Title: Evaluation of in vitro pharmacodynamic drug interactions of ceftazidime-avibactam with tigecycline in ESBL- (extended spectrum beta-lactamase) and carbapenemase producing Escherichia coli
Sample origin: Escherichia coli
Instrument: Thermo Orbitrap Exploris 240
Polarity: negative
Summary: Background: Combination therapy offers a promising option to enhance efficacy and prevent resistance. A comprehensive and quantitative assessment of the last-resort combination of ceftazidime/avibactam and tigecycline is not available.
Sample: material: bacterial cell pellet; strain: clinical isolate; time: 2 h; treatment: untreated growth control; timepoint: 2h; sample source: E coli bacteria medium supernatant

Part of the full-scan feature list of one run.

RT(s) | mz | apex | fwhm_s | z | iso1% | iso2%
1061 | 83.025 | 5.8e5 | 8 | - | - | -
1061 | 65.015 | 2.6e5 | 11 | - | - | -
1062 | 61.018 | 1.9e6 | 4 | - | - | -
1064 | 201.026 | 1.4e6 | 15 | 1 | 7 | -
1064 | 61.018 | 1.7e6 | 3 | - | - | -
1064 | 133.014 | 5.0e5 | 16 | - | - | -
1068 | 83.025 | 5.3e5 | 4 | - | - | -
1069 | 156.991 | 2.6e5 | 3 | - | - | -
1070 | 83.025 | 6.0e5 | 4 | - | - | -
1070 | 156.991 | 2.7e5 | 26 | - | - | -
1071 | 91.030 | 1.4e5 | 38 | - | - | -
1072 | 179.038 | 1.6e5 | 9 | - | - | -
1074 | 61.018 | 1.8e6 | 4 | - | - | -
1074 | 155.002 | 9.0e5 | 22 | - | - | -
1074 | 65.015 | 2.8e5 | 8 | - | - | -
1075 | 73.030 | 4.9e5 | 5 | - | - | -
1075 | 146.966 | 3.9e5 | 24 | - | - | -
1076 | 61.018 | 1.9e6 | 4 | - | - | -
1077 | 83.025 | 7.2e5 | 6 | - | - | -
1077 | 145.052 | 7.0e4 | 4 | - | - | -
1078 | 61.018 | 1.9e6 | 2 | - | - | -
1079 | 116.973 | 8.1e4 | 114 | - | - | -
1080 | 179.038 | 1.5e5 | 5 | - | - | -
1080 | 61.018 | 1.9e6 | 5 | - | - | -
1083 | 146.966 | 4.1e5 | 7 | - | - | -
1084 | 68.014 | 2.4e5 | 8 | - | - | -
1085 | 106.041 | 1.2e6 | 3 | - | - | -
1085 | 141.017 | 1.1e6 | 17 | - | - | -
1085 | 83.025 | 1.0e6 | 20 | - | - | -
1085 | 91.030 | 2.3e5 | 18 | 1 | 5 | -
1085 | 145.052 | 1.3e5 | 3 | - | - | -
1085 | 107.036 | 1.2e5 | 3 | - | - | -
1085 | 131.036 | 8.4e4 | 3 | - | - | -
1085 | 130.041 | 7.8e4 | 4 | - | - | -
1085 | 148.052 | 7.2e4 | 3 | - | - | -
1086 | 119.017 | 2.4e5 | 17 | - | - | -
1087 | 146.966 | 4.3e5 | 39 | - | - | -
1091 | 145.052 | 1.4e5 | 3 | - | - | -
1091 | 163.063 | 1.0e5 | 3 | - | - | -
1091 | 107.045 | 9.6e4 | 3 | - | - | -
1091 | 136.052 | 7.7e4 | 4 | - | - | -
1092 | 167.837 | 1.9e5 | 8 | - | - | -
1094 | 61.018 | 2.0e6 | 13 | - | - | -
1095 | 61.018 | 2.0e6 | 4 | - | - | -
1099 | 116.929 | 6.2e5 | 23 | - | - | -
1100 | 155.002 | 9.5e5 | 20 | - | - | -
1100 | 106.041 | 7.6e5 | 4 | - | - | -
1101 | 83.025 | 1.0e6 | 5 | - | - | -
1101 | 107.036 | 1.6e5 | 2 | - | - | -
1101 | 145.052 | 1.3e5 | 3 | - | - | -
1102 | 167.837 | 3.0e5 | 11 | - | - | -
1102 | 171.832 | 1.2e5 | 13 | - | - | -
1103 | 179.038 | 1.8e5 | 24 | - | - | -
1105 | 61.018 | 1.9e6 | 5 | - | - | -
1105 | 119.017 | 2.7e5 | 21 | - | - | -
1105 | 156.991 | 1.8e5 | 15 | - | - | -
1106 | 116.929 | 6.8e5 | 7 | - | - | -
1106 | 73.030 | 5.9e5 | 31 | - | - | -
1106 | 167.837 | 3.4e5 | 6 | - | - | -
1107 | 61.018 | 2.1e6 | 3 | - | - | -
1107 | 155.002 | 9.1e5 | 5 | - | - | -
1109 | 61.018 | 2.0e6 | 2 | - | - | -
1109 | 73.030 | 6.0e5 | 2 | - | - | -
1109 | 171.832 | 1.2e5 | 12 | - | - | -
1109 | 116.929 | 7.1e5 | 5 | - | - | -
1111 | 61.018 | 2.0e6 | 9 | - | - | -
1111 | 167.837 | 3.2e5 | 2 | - | - | -
1112 | 61.018 | 2.0e6 | 3 | - | - | -
1113 | 179.038 | 1.8e5 | 11 | - | - | -
1114 | 68.014 | 2.6e5 | 32 | - | - | -
1114 | 131.036 | 8.5e4 | 3 | - | - | -
1115 | 116.929 | 7.2e5 | 4 | - | - | -
1115 | 119.017 | 2.9e5 | 13 | - | - | -
1116 | 73.030 | 6.1e5 | 11 | - | - | -
1116 | 167.837 | 3.5e5 | 9 | - | - | -
1117 | 61.018 | 2.0e6 | 4 | - | - | -
1119 | 141.017 | 6.6e5 | 6 | - | - | -
1119 | 61.018 | 2.1e6 | 2 | - | - | -
1119 | 189.078 | 1.3e5 | 3 | - | - | -
1119 | 183.068 | 1.2e5 | 3 | - | - | -
1119 | 225.090 | 1.0e5 | 3 | - | - | -
1119 | 210.079 | 1.0e5 | 3 | - | - | -
1119 | 185.083 | 8.8e4 | 3 | - | - | -
1119 | 213.090 | 8.8e4 | 3 | - | - | -
1119 | 212.094 | 8.5e4 | 4 | - | - | -
1119 | 187.063 | 8.4e4 | 3 | - | - | -
1119 | 184.063 | 7.9e4 | 3 | - | - | -
1119 | 216.089 | 7.7e4 | 3 | - | - | -
1119 | 156.057 | 7.4e4 | 4 | - | - | -
1120 | 61.018 | 1.9e6 | 4 | - | - | -
1121 | 131.036 | 1.1e5 | 2 | - | - | -
1123 | 61.018 | 2.1e6 | 6 | - | - | -
1124 | 116.929 | 7.2e5 | 13 | - | - | -
1125 | 171.832 | 1.3e5 | 14 | - | - | -
1125 | 141.017 | 6.6e5 | 7 | - | - | -
1126 | 73.030 | 6.4e5 | 7 | - | - | -
1127 | 65.015 | 1.4e6 | 13 | - | - | -
1127 | 109.041 | 8.6e5 | 2 | - | - | -
1127 | 91.030 | 6.5e5 | 2 | 1 | 5 | -
1127 | 107.036 | 6.4e5 | 2 | 1 | 3 | -
1127 | 145.052 | 4.8e5 | 2 | 1 | 6 | -
1127 | 68.014 | 4.7e5 | 2 | - | - | -
1127 | 132.057 | 4.4e5 | 2 | - | - | -
1127 | 124.052 | 4.2e5 | 2 | - | - | -
1127 | 107.044 | 3.6e5 | 2 | - | - | -
1127 | 92.025 | 3.1e5 | 2 | - | - | -
1127 | 130.041 | 3.0e5 | 2 | - | - | -
1127 | 157.052 | 2.7e5 | 4 | - | - | -
1127 | 120.057 | 2.7e5 | 2 | - | - | -
1127 | 118.041 | 2.6e5 | 2 | - | - | -
1127 | 131.036 | 2.5e5 | 2 | - | - | -
1127 | 82.030 | 2.3e5 | 2 | - | - | -
1127 | 163.063 | 2.3e5 | 4 | 1 | 7 | -
1127 | 133.052 | 2.2e5 | 2 | - | - | -
1127 | 159.068 | 2.2e5 | 4 | - | - | -
1127 | 148.052 | 2.1e5 | 2 | - | - | -
1127 | 136.052 | 2.0e5 | 2 | - | - | -
1127 | 105.046 | 1.9e5 | 2 | - | - | -
1127 | 134.036 | 1.8e5 | 2 | - | - | -
1127 | 123.056 | 1.8e5 | 2 | - | - | -
1127 | 97.041 | 1.7e5 | 2 | - | - | -
1127 | 121.052 | 1.6e5 | 2 | - | - | -
1127 | 150.067 | 1.5e5 | 2 | - | - | -
1127 | 110.036 | 1.4e5 | 4 | - | - | -
1127 | 122.036 | 1.4e5 | 2 | - | - | -
1127 | 66.010 | 1.4e5 | 2 | - | - | -
1127 | 86.000 | 1.3e5 | 76 | - | - | -
1127 | 173.083 | 1.2e5 | 4 | - | - | -
1127 | 147.068 | 1.2e5 | 2 | - | - | -
1127 | 144.057 | 1.2e5 | 2 | - | - | -
1127 | 138.067 | 1.1e5 | 2 | - | - | -
1127 | 134.072 | 1.1e5 | 2 | - | - | -
1127 | 104.025 | 9.5e4 | 3 | - | - | -
1127 | 108.020 | 9.5e4 | 2 | - | - | -
1127 | 146.072 | 8.3e4 | 3 | - | - | -
1127 | 81.046 | 8.1e4 | 3 | - | - | -
1127 | 161.083 | 8.1e4 | 4 | - | - | -
1127 | 90.010 | 7.9e4 | 2 | - | - | -
1127 | 116.025 | 7.9e4 | 4 | - | - | -
1127 | 149.047 | 7.5e4 | 2 | - | - | -
1127 | 61.018 | 2.0e6 | 4 | - | - | -
1128 | 210.079 | 8.2e4 | 3 | - | - | -
1128 | 183.068 | 7.2e4 | 4 | - | - | -
1129 | 61.018 | 2.1e6 | 7 | - | - | -
1130 | 155.002 | 9.0e5 | 4 | - | - | -
1132 | 61.018 | 2.1e6 | 5 | - | - | -
1133 | 146.966 | 3.3e5 | 10 | - | - | -
1134 | 141.017 | 6.6e5 | 9 | - | - | -
1135 | 171.832 | 1.3e5 | 16 | - | - | -
1135 | 61.018 | 2.1e6 | 2 | - | - | -
1135 | 119.017 | 3.1e5 | 14 | - | - | -
1139 | 61.018 | 2.1e6 | 11 | - | - | -
1139 | 131.036 | 9.7e4 | 2 | - | - | -
1140 | 167.837 | 3.4e5 | 31 | - | - | -
1142 | 65.015 | 1.4e6 | 9 | - | - | -
1142 | 107.036 | 8.0e5 | 4 | - | - | -
1142 | 132.057 | 5.1e5 | 4 | 1 | 8 | 9
1142 | 186.079 | 4.0e5 | 4 | - | - | -
1142 | 173.083 | 1.8e5 | 4 | - | - | -
1142 | 162.067 | 1.4e5 | 4 | - | - | -
1142 | 216.089 | 1.3e5 | 3 | - | - | -
1142 | 183.068 | 1.3e5 | 4 | - | - | -
1142 | 185.083 | 1.1e5 | 5 | - | - | -
1142 | 108.020 | 1.1e5 | 4 | - | - | -
1142 | 187.063 | 1.0e5 | 4 | - | - | -
1142 | 228.089 | 9.9e4 | 3 | - | - | -
1142 | 196.063 | 9.6e4 | 3 | - | - | -
1142 | 239.105 | 8.4e4 | 4 | - | - | -
1142 | 156.057 | 7.7e4 | 4 | - | - | -
1142 | 81.046 | 7.6e4 | 5 | - | - | -
1143 | 145.052 | 5.6e5 | 4 | - | - | -
1143 | 130.041 | 3.3e5 | 4 | - | - | -
1143 | 133.052 | 3.2e5 | 4 | - | - | -
1143 | 118.041 | 3.1e5 | 4 | - | - | -
1143 | 131.036 | 2.5e5 | 4 | - | - | -
1143 | 105.046 | 2.3e5 | 4 | - | - | -
1143 | 67.030 | 2.2e5 | 4 | - | - | -
1143 | 147.068 | 1.9e5 | 4 | - | - | -
1143 | 116.026 | 1.3e5 | 4 | - | - | -
1143 | 90.010 | 1.3e5 | 3 | - | - | -
1143 | 134.072 | 1.2e5 | 4 | - | - | -
1143 | 146.072 | 1.1e5 | 4 | - | - | -
1143 | 104.026 | 8.8e4 | 4 | - | - | -
1145 | 116.929 | 7.2e5 | 11 | - | - | -
1145 | 73.030 | 7.1e5 | 9 | - | - | -
1145 | 141.017 | 6.4e5 | 10 | - | - | -
1146 | 61.018 | 2.0e6 | 2 | - | - | -
1146 | 155.002 | 8.8e5 | 13 | - | - | -
1147 | 65.015 | 1.7e6 | 3 | - | - | -
1147 | 109.041 | 1.3e6 | 4 | 1 | 4 | -
1147 | 107.036 | 1.0e6 | 3 | - | - | -
1147 | 91.030 | 9.2e5 | 4 | - | - | -
1147 | 145.052 | 7.5e5 | 3 | - | - | -
1147 | 132.057 | 6.6e5 | 4 | - | - | -
1147 | 124.052 | 5.6e5 | 4 | - | - | -
1147 | 107.044 | 5.2e5 | 4 | - | - | -
1147 | 130.041 | 4.6e5 | 4 | - | - | -
1147 | 120.057 | 4.5e5 | 4 | - | - | -
1147 | 92.025 | 4.3e5 | 4 | - | - | -
1147 | 131.036 | 3.4e5 | 3 | - | - | -
1147 | 82.030 | 3.4e5 | 4 | - | - | -
1147 | 118.041 | 3.2e5 | 4 | - | - | -
1147 | 105.046 | 3.2e5 | 3 | - | - | -
1147 | 148.052 | 3.0e5 | 4 | - | - | -
1147 | 65.999 | 2.7e5 | 4 | - | - | -
1147 | 136.052 | 2.6e5 | 4 | - | - | -
1147 | 110.036 | 2.5e5 | 4 | - | - | -
1147 | 134.036 | 2.5e5 | 4 | - | - | -
1147 | 150.067 | 2.4e5 | 4 | - | - | -
1147 | 147.068 | 2.2e5 | 4 | - | - | -
1147 | 122.036 | 2.0e5 | 4 | - | - | -
1147 | 66.010 | 1.9e5 | 4 | - | - | -
1147 | 144.057 | 1.8e5 | 4 | - | - | -
1147 | 107.025 | 1.8e5 | 3 | - | - | -
1147 | 138.067 | 1.7e5 | 4 | - | - | -
1147 | 116.025 | 1.5e5 | 4 | - | - | -
1147 | 104.026 | 1.5e5 | 3 | - | - | -
1147 | 134.072 | 1.4e5 | 4 | - | - | -
1147 | 108.020 | 1.4e5 | 3 | - | - | -
1147 | 90.010 | 1.1e5 | 4 | - | - | -
1147 | 149.047 | 1.0e5 | 4 | - | - | -
1147 | 93.009 | 7.8e4 | 4 | - | - | -
1147 | 125.036 | 7.1e4 | 4 | - | - | -
1147 | 61.018 | 2.1e6 | 6 | - | - | -
1150 | 116.929 | 7.2e5 | 9 | - | - | -
1150 | 155.002 | 8.9e5 | 9 | - | - | -
1150 | 141.017 | 6.1e5 | 13 | - | - | -
1151 | 132.057 | 5.3e5 | 4 | - | - | -
1151 | 107.025 | 1.7e5 | 3 | - | - | -
1151 | 116.025 | 1.6e5 | 4 | - | - | -
1151 | 134.072 | 1.5e5 | 4 | - | - | -
1152 | 83.025 | 1.7e6 | 2 | - | - | -
1152 | 91.030 | 8.0e5 | 3 | - | - | -
1152 | 107.036 | 6.7e5 | 3 | - | - | -
1152 | 145.052 | 5.2e5 | 3 | - | - | -
1152 | 130.041 | 3.9e5 | 4 | - | - | -
1152 | 131.036 | 2.8e5 | 3 | - | - | -
1152 | 118.041 | 2.6e5 | 3 | - | - | -
1152 | 105.046 | 2.3e5 | 3 | - | - | -
1152 | 66.010 | 2.0e5 | 3 | - | - | -
1152 | 122.036 | 1.6e5 | 4 | - | - | -
1152 | 90.010 | 1.5e5 | 3 | - | - | -
1152 | 171.832 | 1.2e5 | 7 | - | - | -
1152 | 104.026 | 1.0e5 | 3 | - | - | -
1152 | 146.072 | 1.0e5 | 6 | - | - | -
1152 | 108.020 | 1.0e5 | 3 | - | - | -
1153 | 61.018 | 2.0e6 | 2 | - | - | -
1155 | 73.030 | 7.6e5 | 10 | - | - | -
1155 | 225.090 | 1.7e5 | 3 | 1 | 12 | -
1156 | 61.018 | 2.1e6 | 4 | - | - | -
1156 | 171.832 | 1.2e5 | 8 | - | - | -
1157 | 61.018 | 2.0e6 | 4 | - | - | -
1161 | 73.030 | 7.8e5 | 6 | - | - | -
1161 | 83.025 | 2.2e6 | 11 | - | - | -
1161 | 65.015 | 2.1e6 | 9 | - | - | -
1161 | 91.030 | 9.7e5 | 7 | - | - | -
1161 | 131.036 | 3.7e5 | 3 | - | - | -
1161 | 104.026 | 1.6e5 | 3 | - | - | -
1162 | 61.018 | 2.2e6 | 6 | - | - | -
1162 | 155.002 | 8.8e5 | 9 | - | - | -
1162 | 214.074 | 7.7e4 | 4 | - | - | -
1162 | 196.063 | 7.7e4 | 4 | - | - | -
1163 | 61.018 | 1.9e6 | 2 | - | - | -
1164 | 73.030 | 7.9e5 | 5 | - | - | -
1167 | 61.018 | 1.9e6 | 4 | - | - | -
1167 | 107.036 | 9.9e5 | 6 | 1 | 4 | -
1167 | 91.030 | 9.1e5 | 6 | - | - | -
1167 | 68.014 | 6.0e5 | 24 | - | - | -
1167 | 132.057 | 6.0e5 | 6 | 1 | 8 | -
1167 | 92.025 | 5.3e5 | 12 | - | - | -
1167 | 131.036 | 3.1e5 | 5 | - | - | -
1167 | 65.999 | 2.9e5 | 13 | - | - | -
1167 | 97.041 | 2.6e5 | 16 | - | - | -
1167 | 105.046 | 2.6e5 | 6 | - | - | -
1167 | 116.025 | 1.8e5 | 5 | - | - | -
1167 | 95.025 | 1.6e5 | 14 | - | - | -
1168 | 83.025 | 2.0e6 | 4 | - | - | -
1168 | 85.030 | 2.1e5 | 53 | - | - | -
1168 | 161.047 | 8.6e4 | 6 | - | - | -
1168 | 137.036 | 7.4e4 | 13 | - | - | -
1169 | 90.010 | 2.0e5 | 7 | - | - | -
1169 | 99.020 | 7.9e4 | 9 | - | - | -
1170 | 141.017 | 5.9e5 | 14 | - | - | -
1170 | 67.030 | 2.9e5 | 20 | - | - | -
1170 | 89.015 | 7.1e4 | 14 | - | - | -
1172 | 61.018 | 2.1e6 | 9 | - | - | -
1172 | 171.832 | 1.2e5 | 16 | - | - | -
1173 | 118.041 | 4.5e5 | 8 | - | - | -
1173 | 66.010 | 3.4e5 | 3 | - | - | -
1173 | 122.036 | 2.7e5 | 12 | - | - | -
1173 | 107.025 | 2.1e5 | 4 | - | - | -
1173 | 146.072 | 1.6e5 | 3 | - | - | -
1173 | 160.063 | 9.6e4 | 9 | - | - | -
1173 | 146.055 | 7.4e4 | 9 | - | - | -
1175 | 61.018 | 2.0e6 | 4 | - | - | -
1175 | 155.002 | 8.9e5 | 11 | - | - | -
1177 | 109.041 | 1.3e6 | 3 | - | - | -
1177 | 145.052 | 8.1e5 | 3 | - | - | -
1177 | 124.052 | 5.7e5 | 5 | - | - | -
1177 | 130.041 | 4.5e5 | 3 | - | - | -
1177 | 120.057 | 4.5e5 | 3 | - | - | -
1177 | 133.052 | 3.9e5 | 3 | - | - | -
1177 | 148.052 | 3.6e5 | 3 | - | - | -
1177 | 159.068 | 3.5e5 | 6 | 1 | 10 | -
1177 | 82.030 | 3.4e5 | 3 | - | - | -
1177 | 147.068 | 2.9e5 | 3 | - | - | -
1177 | 121.052 | 2.9e5 | 6 | - | - | -
1177 | 123.057 | 2.9e5 | 3 | - | - | -
1177 | 136.052 | 2.8e5 | 3 | - | - | -
1177 | 110.036 | 2.6e5 | 3 | - | - | -
1177 | 134.036 | 2.3e5 | 6 | - | - | -
1177 | 138.067 | 2.3e5 | 3 | - | - | -
1177 | 144.057 | 2.3e5 | 3 | - | - | -
1177 | 150.067 | 2.2e5 | 3 | - | - | -
1177 | 134.073 | 1.7e5 | 3 | - | - | -
1177 | 96.057 | 1.7e5 | 3 | - | - | -
1177 | 161.083 | 1.7e5 | 4 | - | - | -
1177 | 116.026 | 1.6e5 | 5 | - | - | -
1177 | 108.057 | 1.6e5 | 3 | - | - | -
1177 | 149.047 | 1.5e5 | 3 | - | - | -
1177 | 81.046 | 1.2e5 | 6 | - | - | -
1177 | 121.041 | 1.1e5 | 6 | - | - | -
1177 | 164.083 | 8.7e4 | 3 | - | - | -
1177 | 134.060 | 8.0e4 | 3 | - | - | -
1177 | 165.078 | 7.8e4 | 6 | - | - | -
1177 | 114.936 | 7.8e4 | 5 | - | - | -
1177 | 142.041 | 7.1e4 | 6 | - | - | -
1177 | 73.030 | 8.3e5 | 13 | - | - | -
1177 | 211.074 | 7.7e4 | 4 | - | - | -
1178 | 83.025 | 1.8e6 | 4 | 1 | 4 | -
1178 | 66.010 | 3.1e5 | 3 | - | - | -
1178 | 90.010 | 1.5e5 | 4 | - | - | -
1178 | 183.068 | 1.5e5 | 5 | - | - | -
1178 | 210.079 | 1.3e5 | 6 | - | - | -
1178 | 184.063 | 1.3e5 | 6 | - | - | -
1178 | 69.009 | 1.2e5 | 4 | - | - | -
1178 | 187.063 | 1.2e5 | 4 | - | - | -
1178 | 228.089 | 1.2e5 | 3 | - | - | -
1178 | 237.090 | 1.1e5 | 4 | - | - | -
1178 | 174.079 | 1.1e5 | 4 | - | - | -
1178 | 173.047 | 1.1e5 | 6 | - | - | -
1178 | 160.052 | 1.0e5 | 5 | - | - | -
1178 | 163.908 | 8.7e4 | 3 | - | - | -
1178 | 243.100 | 8.6e4 | 4 | - | - | -
1178 | 196.063 | 8.1e4 | 6 | - | - | -
1178 | 227.105 | 8.0e4 | 4 | - | - | -
1178 | 188.058 | 7.7e4 | 5 | - | - | -
1178 | 203.094 | 7.6e4 | 4 | - | - | -
1178 | 241.084 | 7.4e4 | 4 | - | - | -
1178 | 252.100 | 7.3e4 | 4 | - | - | -
1180 | 132.057 | 5.5e5 | 6 | - | - | -
1181 | 171.832 | 1.1e5 | 9 | - | - | -
1182 | 61.018 | 2.0e6 | 3 | - | - | -
1182 | 167.837 | 3.6e5 | 37 | - | - | -
1182 | 73.030 | 8.5e5 | 4 | - | - | -
1182 | 141.017 | 5.6e5 | 5 | - | - | -
1182 | 85.030 | 2.2e5 | 12 | - | - | -
1184 | 101.061 | 5.5e5 | 32 | - | - | -
1185 | 73.030 | 9.1e5 | 5 | - | - | -
1186 | 66.010 | 2.8e5 | 3 | - | - | -
1186 | 131.036 | 1.8e5 | 2 | - | - | -
1186 | 90.010 | 1.2e5 | 3 | - | - | -
1187 | 61.018 | 2.1e6 | 4 | - | - | -
1188 | 186.079 | 6.5e5 | 3 | 1 | 9 | 3
1188 | 198.079 | 4.2e5 | 3 | - | - | -
1188 | 172.063 | 3.8e5 | 3 | - | - | -
1188 | 213.090 | 3.5e5 | 3 | - | - | -
1188 | 173.083 | 3.5e5 | 3 | - | - | -
1188 | 225.090 | 3.3e5 | 3 | - | - | -
1188 | 185.083 | 2.6e5 | 3 | - | - | -
1188 | 183.068 | 2.5e5 | 3 | - | - | -
1188 | 210.079 | 2.5e5 | 3 | - | - | -
1188 | 200.094 | 2.4e5 | 4 | - | - | -
1188 | 212.094 | 2.3e5 | 3 | - | - | -
1188 | 237.090 | 2.0e5 | 3 | - | - | -
1188 | 216.089 | 2.0e5 | 3 | - | - | -
1188 | 196.063 | 1.9e5 | 3 | - | - | -
1188 | 202.074 | 1.9e5 | 3 | - | - | -
1188 | 214.074 | 1.8e5 | 3 | - | - | -
1188 | 239.105 | 1.7e5 | 3 | - | - | -
1188 | 201.078 | 1.6e5 | 3 | - | - | -
1188 | 156.057 | 1.5e5 | 3 | - | - | -
1188 | 227.105 | 1.4e5 | 3 | - | - | -
1188 | 228.089 | 1.4e5 | 3 | - | - | -
1188 | 243.100 | 1.4e5 | 3 | - | - | -
1188 | 131.036 | 1.4e5 | 4 | - | - | -
1188 | 252.100 | 1.3e5 | 3 | - | - | -
1188 | 160.052 | 1.3e5 | 4 | - | - | -
1188 | 224.094 | 1.2e5 | 3 | - | - | -
1188 | 255.100 | 1.2e5 | 3 | - | - | -
1188 | 251.105 | 1.1e5 | 4 | - | - | -
1188 | 203.094 | 1.0e5 | 3 | - | - | -
1188 | 266.116 | 1.0e5 | 4 | - | - | -
1188 | 278.116 | 1.0e5 | 4 | - | - | -
1188 | 223.074 | 9.7e4 | 3 | - | - | -
1188 | 264.100 | 9.5e4 | 5 | - | - | -
1188 | 241.084 | 9.3e4 | 3 | - | - | -
1188 | 197.083 | 8.9e4 | 4 | - | - | -
1188 | 257.116 | 8.7e4 | 3 | - | - | -
1188 | 230.105 | 8.7e4 | 3 | - | - | -
